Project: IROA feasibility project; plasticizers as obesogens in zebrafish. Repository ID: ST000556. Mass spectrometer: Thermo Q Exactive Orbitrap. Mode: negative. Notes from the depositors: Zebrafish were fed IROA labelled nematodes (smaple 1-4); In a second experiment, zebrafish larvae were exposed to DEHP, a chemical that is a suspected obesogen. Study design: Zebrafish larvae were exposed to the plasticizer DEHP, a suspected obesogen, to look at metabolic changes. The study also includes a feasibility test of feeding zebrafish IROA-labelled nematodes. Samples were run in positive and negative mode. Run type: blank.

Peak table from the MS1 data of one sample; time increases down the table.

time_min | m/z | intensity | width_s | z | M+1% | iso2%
0.76 | 73.996 | 9.8e3 | 2 | - | - | -
0.77 | 278.980 | 4.4e4 | 5 | - | - | -
0.77 | 146.966 | 8.0e3 | 5 | - | - | -
0.78 | 231.978 | 3.4e4 | 5 | - | - | -
0.78 | 277.984 | 1.4e4 | 1 | - | - | -
0.78 | 219.893 | 1.6e4 | 1 | - | - | -
0.78 | 340.936 | 1.3e4 | 1 | - | - | -
0.78 | 138.031 | 6.1e3 | 4 | - | - | -
0.79 | 258.916 | 5.9e3 | 6 | - | - | -
0.79 | 100.988 | 3.2e4 | 2 | - | - | -
0.79 | 222.947 | 1.2e4 | 2 | - | - | -
0.79 | 118.966 | 1.2e4 | 5 | - | - | -
0.80 | 180.900 | 6.2e3 | 2 | - | - | -
0.80 | 127.999 | 5.9e3 | 7 | - | - | -
0.81 | 198.894 | 1.5e4 | 2 | - | - | -
0.81 | 172.970 | 1.5e4 | 1 | - | - | -
0.81 | 227.900 | 1.0e4 | 2 | - | - | -
0.81 | 232.914 | 7.8e3 | 3 | - | - | -
0.81 | 102.019 | 1.7e4 | 3 | - | - | -
0.82 | 144.923 | 1.5e4 | 7 | - | - | -
0.82 | 238.878 | 1.4e4 | 2 | - | - | -
0.82 | 254.884 | 6.2e3 | 8 | - | - | -
0.83 | 226.928 | 9.0e3 | 4 | - | - | -
0.83 | 100.988 | 4.1e4 | 7 | - | - | -
0.83 | 144.975 | 1.3e4 | 1 | - | - | -
0.84 | 89.024 | 1.9e4 | 6 | - | - | -
0.84 | 114.989 | 6.0e3 | 8 | - | - | -
0.84 | 298.916 | 9.9e3 | 5 | - | - | -
0.85 | 178.884 | 1.1e4 | 2 | - | - | -
0.85 | 157.979 | 1.1e4 | 3 | - | - | -
0.86 | 149.009 | 1.2e4 | 1 | - | - | -
0.86 | 73.996 | 9.5e3 | 2 | - | - | -
0.87 | 290.933 | 6.0e3 | 13 | - | - | -
0.87 | 256.955 | 1.9e4 | 7 | - | - | -
0.87 | 231.956 | 1.2e4 | 1 | - | - | -
0.87 | 440.886 | 1.1e4 | 1 | - | - | -
0.87 | 162.988 | 7.7e3 | 4 | - | - | -
0.87 | 232.914 | 7.3e3 | 2 | - | - | -
0.87 | 144.923 | 1.5e4 | 1 | - | - | -
0.87 | 246.944 | 1.3e4 | 4 | - | - | -
0.87 | 146.010 | 1.1e4 | 2 | - | - | -
0.87 | 97.004 | 9.8e3 | 1 | - | - | -
0.88 | 178.957 | 1.3e4 | 2 | - | - | -
0.88 | 536.897 | 8.9e3 | 3 | - | - | -
0.89 | 229.963 | 1.1e4 | 1 | - | - | -
0.89 | 87.019 | 5.8e3 | 8 | - | - | -
0.90 | 89.076 | 4.7e4 | 1 | - | - | -
0.90 | 78.958 | 1.4e4 | 3 | - | - | -
0.90 | 113.035 | 5.9e3 | 7 | - | - | -
0.92 | 178.949 | 1.6e4 | 4 | - | - | -
0.92 | 530.878 | 1.5e4 | 3 | - | - | -
0.92 | 198.894 | 1.3e4 | 3 | - | - | -
0.93 | 308.915 | 1.2e4 | 2 | - | - | -
0.94 | 162.839 | 1.3e4 | 3 | - | - | -
0.94 | 138.031 | 1.0e4 | 2 | - | - | -
0.94 | 196.941 | 1.0e4 | 3 | - | - | -
0.94 | 219.949 | 9.7e3 | 4 | - | - | -
0.94 | 100.988 | 4.1e4 | 2 | - | - | -
0.95 | 302.899 | 1.2e4 | 2 | - | - | -
0.95 | 259.876 | 2.2e4 | 4 | - | - | -
0.95 | 219.893 | 1.1e4 | 4 | - | - | -
0.95 | 258.915 | 6.1e3 | 3 | - | - | -
0.96 | 170.941 | 1.6e4 | 3 | - | - | -
0.96 | 127.999 | 1.1e4 | 5 | - | - | -
0.96 | 232.914 | 8.0e3 | 4 | - | - | -
0.97 | 290.948 | 1.6e4 | 1 | - | - | -
0.97 | 103.999 | 6.1e3 | 7 | - | - | -
0.97 | 160.918 | 1.1e4 | 2 | - | - | -
0.97 | 352.931 | 9.0e3 | 10 | - | - | -
0.99 | 148.955 | 1.7e4 | 6 | - | - | -
0.99 | 78.958 | 1.6e4 | 3 | - | - | -
0.99 | 111.020 | 1.1e4 | 5 | - | - | -
0.99 | 221.941 | 1.3e4 | 1 | - | - | -
0.99 | 178.977 | 1.2e4 | 5 | - | - | -
0.99 | 156.963 | 1.2e4 | 5 | - | - | -
1.00 | 160.842 | 1.3e4 | 2 | - | - | -
1.00 | 232.914 | 6.2e3 | 3 | - | - | -
1.01 | 334.877 | 6.0e3 | 3 | - | - | -
1.01 | 304.914 | 2.4e4 | 16 | - | - | -
1.02 | 196.941 | 6.7e3 | 8 | - | - | -
1.02 | 170.921 | 6.3e3 | 7 | - | - | -
1.03 | 328.907 | 1.7e4 | 3 | - | - | -
1.03 | 117.019 | 6.3e3 | 1 | - | - | -
1.04 | 92.025 | 2.1e4 | 4 | - | - | -
1.04 | 82.971 | 1.8e4 | 1 | - | - | -
1.04 | 222.947 | 1.6e4 | 3 | - | - | -
1.04 | 229.963 | 6.8e3 | 8 | - | - | -
1.05 | 286.933 | 1.0e4 | 2 | - | - | -
1.06 | 256.955 | 1.9e4 | 17 | - | - | -
1.06 | 197.940 | 5.8e3 | 5 | - | - | -
1.06 | 133.014 | 1.7e4 | 4 | - | - | -
1.07 | 298.916 | 1.2e4 | 1 | - | - | -
1.07 | 248.960 | 1.2e4 | 2 | - | - | -
1.08 | 340.937 | 1.1e4 | 1 | - | - | -
1.08 | 103.999 | 9.9e3 | 4 | - | - | -
1.08 | 230.975 | 1.0e4 | 1 | - | - | -
1.09 | 111.973 | 1.2e4 | 2 | - | - | -
1.09 | 198.894 | 1.3e4 | 3 | - | - | -
1.09 | 330.922 | 1.2e4 | 2 | - | - | -
1.09 | 118.965 | 8.9e3 | 5 | - | - | -
1.10 | 310.931 | 1.1e4 | 1 | - | - | -
1.11 | 268.953 | 1.6e4 | 4 | - | - | -
1.11 | 224.963 | 1.4e4 | 1 | - | - | -
1.11 | 100.988 | 4.4e4 | 3 | - | - | -
1.11 | 238.877 | 1.3e4 | 1 | - | - | -
1.12 | 178.884 | 6.1e3 | 7 | - | - | -
1.13 | 232.913 | 7.9e3 | 4 | - | - | -
1.14 | 226.928 | 6.1e3 | 16 | - | - | -
1.14 | 374.912 | 1.1e4 | 3 | - | - | -
1.15 | 100.988 | 4.4e4 | 1 | - | - | -
1.15 | 202.970 | 1.7e4 | 2 | - | - | -
1.16 | 170.942 | 1.7e4 | 2 | - | - | -
1.16 | 246.970 | 1.1e4 | 2 | - | - | -
1.16 | 127.999 | 6.2e3 | 6 | - | - | -
1.16 | 229.963 | 5.9e3 | 4 | - | - | -
1.18 | 222.947 | 1.2e4 | 3 | - | - | -
1.19 | 178.949 | 1.7e4 | 2 | - | - | -
1.19 | 148.943 | 1.0e4 | 2 | - | - | -
1.19 | 100.988 | 3.4e4 | 3 | - | - | -
1.19 | 259.876 | 2.4e4 | 3 | - | - | -
1.20 | 120.002 | 1.3e4 | 2 | - | - | -
1.20 | 230.976 | 1.0e4 | 1 | - | - | -
1.20 | 113.035 | 1.3e4 | 2 | - | - | -
1.20 | 352.930 | 1.1e4 | 3 | - | - | -
1.20 | 306.944 | 6.4e3 | 3 | - | - | -
1.21 | 180.999 | 5.9e3 | 5 | - | - | -
1.22 | 91.026 | 8.8e3 | 26 | - | - | -
1.23 | 102.949 | 1.3e4 | 6 | - | - | -
1.23 | 91.094 | 9.2e3 | 2 | - | - | -
1.23 | 112.004 | 1.8e4 | 6 | - | - | -
1.23 | 226.928 | 9.6e3 | 1 | - | - | -
1.24 | 176.961 | 1.8e4 | 3 | - | - | -
1.24 | 102.019 | 1.6e4 | 5 | - | - | -
1.25 | 115.999 | 1.8e4 | 12 | - | - | -
1.25 | 189.999 | 1.0e4 | 14 | - | - | -
1.25 | 230.975 | 6.0e3 | 4 | - | - | -
1.25 | 98.024 | 2.2e4 | 10 | - | - | -
1.25 | 174.004 | 6.0e3 | 7 | - | - | -
1.26 | 130.014 | 4.6e4 | 12 | - | - | -
1.26 | 114.019 | 2.0e4 | 6 | - | - | -
1.26 | 94.980 | 1.0e4 | 16 | - | - | -
1.26 | 178.884 | 6.5e3 | 9 | - | - | -
1.26 | 100.988 | 3.8e4 | 2 | - | - | -
1.26 | 166.924 | 1.8e4 | 4 | - | - | -
1.26 | 160.842 | 1.5e4 | 2 | - | - | -
1.27 | 176.936 | 4.9e4 | 369 | - | - | -
1.27 | 148.025 | 3.1e4 | 8 | - | - | -
1.27 | 140.986 | 1.7e4 | 1 | - | - | -
1.27 | 103.999 | 1.3e4 | 4 | - | - | -
1.27 | 184.970 | 1.2e4 | 1 | - | - | -
1.27 | 138.031 | 1.1e4 | 2 | - | - | -
1.27 | 229.963 | 6.0e3 | 21 | - | - | -
1.27 | 101.007 | 1.6e4 | 8 | - | - | -
1.27 | 127.999 | 1.3e4 | 5 | - | - | -
1.28 | 198.894 | 1.4e4 | 2 | - | - | -
1.28 | 111.020 | 1.3e4 | 3 | - | - | -
1.28 | 127.015 | 1.2e4 | 3 | - | - | -
1.29 | 100.988 | 3.8e4 | 2 | - | - | -
1.29 | 113.035 | 1.3e4 | 3 | - | - | -
1.29 | 90.980 | 9.9e3 | 6 | - | - | -
1.29 | 99.020 | 1.4e4 | 5 | - | - | -
1.29 | 86.007 | 1.0e4 | 6 | - | - | -
1.29 | 73.996 | 6.4e3 | 8 | - | - | -
1.30 | 231.978 | 9.3e3 | 3 | - | - | -
1.30 | 268.953 | 1.3e4 | 3 | - | - | -
1.31 | 536.897 | 1.0e4 | 4 | - | - | -
1.31 | 78.958 | 1.6e4 | 2 | - | - | -
1.31 | 146.009 | 1.4e4 | 3 | - | - | -
1.31 | 231.955 | 9.2e3 | 11 | - | - | -
1.32 | 149.009 | 1.5e4 | 2 | - | - | -
1.32 | 226.928 | 1.2e4 | 4 | - | - | -
1.32 | 248.960 | 1.5e4 | 9 | - | - | -
1.32 | 246.970 | 1.0e4 | 1 | - | - | -
1.33 | 224.963 | 1.4e4 | 3 | - | - | -
1.33 | 308.930 | 5.9e3 | 3 | - | - | -
1.34 | 97.004 | 1.2e4 | 3 | - | - | -
1.34 | 114.989 | 1.0e4 | 2 | - | - | -
1.34 | 196.941 | 6.3e3 | 12 | - | - | -
1.35 | 178.884 | 1.1e4 | 1 | - | - | -
1.35 | 152.978 | 2.0e4 | 15 | - | - | -
1.36 | 202.970 | 2.0e4 | 1 | - | - | -
1.36 | 232.914 | 6.1e3 | 10 | - | - | -
1.37 | 172.970 | 1.6e4 | 3 | - | - | -
1.37 | 308.915 | 1.0e4 | 3 | - | - | -
1.37 | 103.999 | 6.3e3 | 1 | - | - | -
1.37 | 170.922 | 6.0e3 | 1 | - | - | -
1.38 | 310.931 | 1.4e4 | 3 | - | - | -
1.38 | 344.880 | 1.2e4 | 2 | - | - | -
1.38 | 352.931 | 9.9e3 | 3 | - | - | -
1.39 | 263.939 | 1.0e4 | 3 | - | - | -
1.39 | 231.978 | 9.7e3 | 2 | - | - | -
1.39 | 114.989 | 5.9e3 | 1 | - | - | -
1.39 | 238.891 | 2.4e4 | 36 | - | - | -
1.40 | 92.025 | 2.2e4 | 19 | - | - | -
1.41 | 162.839 | 1.2e4 | 3 | - | - | -
1.41 | 86.007 | 1.1e4 | 4 | - | - | -
1.42 | 180.900 | 1.0e4 | 2 | - | - | -
1.42 | 100.985 | 1.2e4 | 3 | - | - | -
1.43 | 133.014 | 1.6e4 | 2 | - | - | -
1.43 | 111.020 | 1.0e4 | 5 | - | - | -
1.43 | 231.931 | 9.8e3 | 3 | - | - | -
1.43 | 536.897 | 6.8e3 | 4 | - | - | -
1.43 | 334.877 | 6.4e3 | 2 | - | - | -
1.43 | 197.940 | 6.3e3 | 7 | - | - | -
1.44 | 242.907 | 6.6e3 | 26 | - | - | -
1.44 | 222.947 | 1.5e4 | 3 | - | - | -
1.44 | 221.941 | 1.3e4 | 2 | - | - | -
1.45 | 100.988 | 4.3e4 | 10 | - | - | -
1.45 | 530.879 | 1.5e4 | 2 | - | - | -
1.46 | 94.980 | 1.1e4 | 7 | - | - | -
1.46 | 226.928 | 9.4e3 | 9 | - | - | -
1.46 | 112.989 | 8.1e3 | 2 | - | - | -
1.46 | 219.893 | 1.4e4 | 2 | - | - | -
1.46 | 290.933 | 6.1e3 | 7 | - | - | -
1.46 | 318.829 | 6.0e3 | 8 | - | - | -
1.46 | 100.988 | 4.3e4 | 1 | - | - | -
1.46 | 175.959 | 2.5e4 | 49 | - | - | -
1.47 | 259.875 | 2.2e4 | 4 | - | - | -
1.47 | 88.902 | 4.7e4 | 3 | - | - | -
1.47 | 330.923 | 6.5e3 | 9 | - | - | -
1.48 | 278.980 | 1.6e4 | 5 | - | - | -
1.48 | 246.944 | 1.4e4 | 1 | - | - | -
1.48 | 127.015 | 1.1e4 | 4 | - | - | -
1.48 | 166.924 | 1.5e4 | 4 | - | - | -
1.48 | 524.862 | 6.6e3 | 4 | - | - | -
1.49 | 100.988 | 4.1e4 | 4 | - | - | -
1.49 | 344.880 | 1.3e4 | 2 | - | - | -
1.49 | 211.981 | 1.3e4 | 1 | - | - | -
1.49 | 178.977 | 1.3e4 | 4 | - | - | -
1.49 | 231.978 | 6.0e3 | 3 | - | - | -
1.49 | 328.907 | 1.3e4 | 3 | - | - | -
1.49 | 162.988 | 6.4e3 | 3 | - | - | -
1.50 | 221.941 | 1.5e4 | 1 | - | - | -
1.50 | 286.933 | 1.2e4 | 4 | - | - | -
1.51 | 94.980 | 1.1e4 | 2 | - | - | -
1.51 | 219.949 | 6.5e3 | 2 | - | - | -
1.51 | 136.932 | 1.2e4 | 1 | - | - | -
1.51 | 263.939 | 6.4e3 | 6 | - | - | -
1.51 | 196.941 | 9.7e3 | 3 | - | - | -
1.52 | 446.900 | 5.8e3 | 5 | - | - | -
1.54 | 94.980 | 6.3e3 | 2 | - | - | -
1.55 | 308.930 | 1.1e4 | 2 | - | - | -
1.55 | 157.979 | 1.1e4 | 3 | - | - | -
1.55 | 100.988 | 3.9e4 | 1 | - | - | -
1.55 | 90.980 | 6.1e3 | 3 | - | - | -
1.55 | 189.999 | 9.2e3 | 11 | - | - | -
1.56 | 352.931 | 1.2e4 | 1 | - | - | -
1.56 | 208.947 | 1.7e4 | 3 | - | - | -
1.57 | 99.020 | 1.4e4 | 5 | - | - | -
1.57 | 102.948 | 1.1e4 | 5 | - | - | -
1.57 | 178.977 | 1.3e4 | 6 | - | - | -
1.57 | 302.899 | 1.3e4 | 3 | - | - | -
1.57 | 149.009 | 6.6e3 | 5 | - | - | -
1.57 | 111.020 | 6.3e3 | 3 | - | - | -
1.57 | 230.976 | 6.3e3 | 3 | - | - | -
1.57 | 127.015 | 6.1e3 | 4 | - | - | -
1.58 | 103.999 | 1.0e4 | 4 | - | - | -
1.58 | 536.896 | 6.5e3 | 6 | - | - | -
1.58 | 238.878 | 1.6e4 | 1 | - | - | -
1.58 | 446.899 | 1.1e4 | 8 | - | - | -
1.59 | 86.007 | 6.5e3 | 13 | - | - | -
1.60 | 100.988 | 4.0e4 | 4 | - | - | -
1.60 | 308.930 | 1.0e4 | 6 | - | - | -
1.60 | 100.985 | 1.3e4 | 2 | - | - | -
1.61 | 160.918 | 1.2e4 | 2 | - | - | -
1.61 | 229.963 | 1.0e4 | 2 | - | - | -
1.62 | 524.862 | 6.0e3 | 2 | - | - | -
1.63 | 232.913 | 6.8e3 | 9 | - | - | -
1.63 | 352.931 | 1.4e4 | 2 | - | - | -
1.63 | 149.009 | 1.1e4 | 2 | - | - | -
1.64 | 157.979 | 1.1e4 | 6 | - | - | -
1.65 | 162.988 | 8.7e3 | 5 | - | - | -
1.65 | 114.989 | 6.3e3 | 5 | - | - | -
1.65 | 197.940 | 6.2e3 | 9 | - | - | -
1.65 | 127.015 | 6.3e3 | 6 | - | - | -
1.66 | 219.893 | 1.4e4 | 5 | - | - | -
1.66 | 313.946 | 6.1e3 | 10 | - | - | -
1.67 | 97.004 | 6.1e3 | 5 | - | - | -
1.68 | 536.896 | 5.8e3 | 6 | - | - | -
1.68 | 120.002 | 1.2e4 | 2 | - | - | -
1.68 | 90.980 | 9.4e3 | 19 | - | - | -
1.68 | 100.988 | 3.9e4 | 3 | - | - | -
1.68 | 268.953 | 1.5e4 | 4 | - | - | -
1.68 | 440.886 | 1.1e4 | 1 | - | - | -
1.68 | 256.902 | 1.1e4 | 3 | - | - | -
1.69 | 111.973 | 1.4e4 | 2 | - | - | -
1.69 | 162.839 | 1.2e4 | 1 | - | - | -
1.70 | 221.941 | 1.2e4 | 1 | - | - | -
1.70 | 306.944 | 6.5e3 | 12 | - | - | -
1.70 | 178.949 | 1.7e4 | 7 | - | - | -
1.70 | 78.958 | 1.6e4 | 3 | - | - | -
1.71 | 144.975 | 1.5e4 | 5 | - | - | -
1.71 | 263.939 | 1.0e4 | 1 | - | - | -
1.71 | 99.020 | 6.5e3 | 6 | - | - | -
1.72 | 290.933 | 9.5e3 | 12 | - | - | -
1.73 | 231.932 | 6.4e3 | 11 | - | - | -
1.73 | 230.975 | 6.4e3 | 7 | - | - | -
1.74 | 180.999 | 6.5e3 | 10 | - | - | -
1.74 | 103.999 | 6.4e3 | 4 | - | - | -
1.74 | 176.961 | 1.4e4 | 2 | - | - | -
1.75 | 536.897 | 1.2e4 | 3 | - | - | -
1.76 | 211.981 | 1.2e4 | 2 | - | - | -
1.76 | 224.963 | 1.8e4 | 3 | - | - | -
1.76 | 172.970 | 1.7e4 | 4 | - | - | -
1.76 | 198.894 | 1.2e4 | 6 | - | - | -
1.77 | 100.988 | 4.7e4 | 7 | - | - | -
1.77 | 166.924 | 1.5e4 | 3 | - | - | -
1.77 | 318.829 | 1.1e4 | 3 | - | - | -
1.77 | 308.930 | 9.8e3 | 4 | - | - | -
1.77 | 148.954 | 1.7e4 | 4 | - | - | -
1.77 | 226.928 | 6.0e3 | 4 | - | - | -
1.77 | 216.939 | 8.6e3 | 12 | - | - | -
1.78 | 128.035 | 1.5e4 | 2 | - | - | -
1.78 | 419.906 | 6.6e3 | 3 | - | - | -
1.79 | 246.944 | 1.7e4 | 4 | - | - | -
1.79 | 86.007 | 9.2e3 | 5 | - | - | -
1.79 | 222.936 | 1.2e4 | 2 | - | - | -
1.79 | 146.010 | 8.8e3 | 8 | - | - | -
1.79 | 306.944 | 6.4e3 | 2 | - | - | -
1.79 | 112.004 | 6.2e3 | 4 | - | - | -
1.80 | 121.030 | 1.3e4 | 1 | - | - | -
1.81 | 222.947 | 1.6e4 | 2 | - | - | -
1.81 | 170.921 | 6.4e3 | 2 | - | - | -
1.81 | 530.878 | 1.5e4 | 3 | - | - | -
1.81 | 91.026 | 6.1e3 | 5 | - | - | -
1.82 | 127.015 | 6.7e3 | 4 | - | - | -
1.82 | 148.944 | 6.3e3 | 6 | - | - | -
1.83 | 116.949 | 6.5e3 | 14 | - | - | -
1.84 | 263.939 | 1.2e4 | 5 | - | - | -
1.84 | 229.963 | 6.2e3 | 6 | - | - | -
1.84 | 102.949 | 1.1e4 | 12 | - | - | -
1.85 | 189.999 | 6.2e3 | 16 | - | - | -
1.85 | 197.940 | 6.1e3 | 2 | - | - | -
1.86 | 100.988 | 4.0e4 | 2 | - | - | -
1.86 | 330.923 | 1.1e4 | 6 | - | - | -
1.86 | 156.962 | 1.1e4 | 6 | - | - | -
1.87 | 136.932 | 1.0e4 | 3 | - | - | -
1.87 | 419.907 | 6.0e3 | 6 | - | - | -
1.87 | 197.039 | 1.5e4 | 2 | - | - | -
1.87 | 140.986 | 1.3e4 | 3 | - | - | -
1.87 | 308.930 | 6.4e3 | 1 | - | - | -
1.87 | 88.902 | 4.0e4 | 1 | - | - | -
1.88 | 132.030 | 2.1e4 | 28 | - | - | -
1.88 | 111.020 | 6.1e3 | 5 | - | - | -
1.89 | 146.009 | 1.0e4 | 3 | - | - | -
1.90 | 219.893 | 1.3e4 | 4 | - | - | -
1.90 | 224.963 | 1.5e4 | 4 | - | - | -
1.90 | 162.988 | 8.3e3 | 10 | - | - | -
1.90 | 127.015 | 6.5e3 | 9 | - | - | -
1.90 | 290.933 | 6.1e3 | 4 | - | - | -
1.91 | 148.944 | 9.4e3 | 1 | - | - | -
1.91 | 269.855 | 6.2e3 | 1 | - | - | -
1.91 | 160.918 | 1.4e4 | 4 | - | - | -
1.91 | 242.907 | 6.0e3 | 4 | - | - | -
1.92 | 229.963 | 1.1e4 | 3 | - | - | -
1.92 | 232.913 | 8.7e3 | 3 | - | - | -
1.92 | 215.010 | 1.5e4 | 6 | - | - | -
1.93 | 100.988 | 4.5e4 | 6 | - | - | -
1.93 | 144.975 | 1.5e4 | 1 | - | - | -
1.93 | 231.978 | 6.9e3 | 10 | - | - | -
1.93 | 148.025 | 1.8e4 | 1 | - | - | -
1.95 | 178.977 | 1.3e4 | 6 | - | - | -
1.96 | 203.983 | 5.9e3 | 3 | - | - | -
1.96 | 310.931 | 1.5e4 | 3 | - | - | -
1.97 | 352.931 | 1.2e4 | 3 | - | - | -
1.97 | 112.989 | 7.4e3 | 1 | - | - | -
1.98 | 88.901 | 4.2e4 | 1 | - | - | -
1.98 | 82.971 | 1.8e4 | 2 | - | - | -
1.98 | 232.914 | 7.2e3 | 3 | - | - | -
1.98 | 308.930 | 9.5e3 | 3 | - | - | -
1.99 | 178.957 | 1.4e4 | 2 | - | - | -
1.99 | 114.990 | 1.1e4 | 1 | - | - | -
1.99 | 256.955 | 2.2e4 | 10 | - | - | -
1.99 | 140.986 | 1.5e4 | 1 | - | - | -
2.00 | 130.014 | 2.0e4 | 2 | - | - | -
2.00 | 536.898 | 5.9e3 | 1 | - | - | -
2.01 | 242.907 | 1.1e4 | 2 | - | - | -
2.01 | 178.884 | 6.6e3 | 5 | - | - | -
2.01 | 102.949 | 6.6e3 | 6 | - | - | -
2.01 | 286.933 | 1.1e4 | 7 | - | - | -
2.01 | 94.980 | 1.0e4 | 3 | - | - | -
2.01 | 231.932 | 6.2e3 | 13 | - | - | -
2.02 | 100.988 | 4.1e4 | 3 | - | - | -
2.03 | 246.971 | 1.2e4 | 2 | - | - | -
2.03 | 89.076 | 3.8e4 | 2 | - | - | -
2.05 | 94.980 | 6.8e3 | 5 | - | - | -
2.05 | 78.958 | 1.7e4 | 2 | - | - | -
2.05 | 120.002 | 1.2e4 | 3 | - | - | -
2.05 | 144.945 | 1.1e4 | 1 | - | - | -
2.05 | 306.944 | 6.3e3 | 6 | - | - | -
2.05 | 100.988 | 4.3e4 | 1 | - | - | -
2.06 | 172.970 | 1.8e4 | 2 | - | - | -
2.06 | 246.944 | 1.4e4 | 2 | - | - | -
2.06 | 156.962 | 1.2e4 | 9 | - | - | -
2.06 | 114.989 | 6.0e3 | 7 | - | - | -
2.07 | 231.979 | 1.0e4 | 5 | - | - | -
2.07 | 226.928 | 1.0e4 | 3 | - | - | -
2.07 | 232.914 | 6.7e3 | 1 | - | - | -
2.07 | 114.019 | 1.7e4 | 1 | - | - | -
2.07 | 198.894 | 1.5e4 | 2 | - | - | -
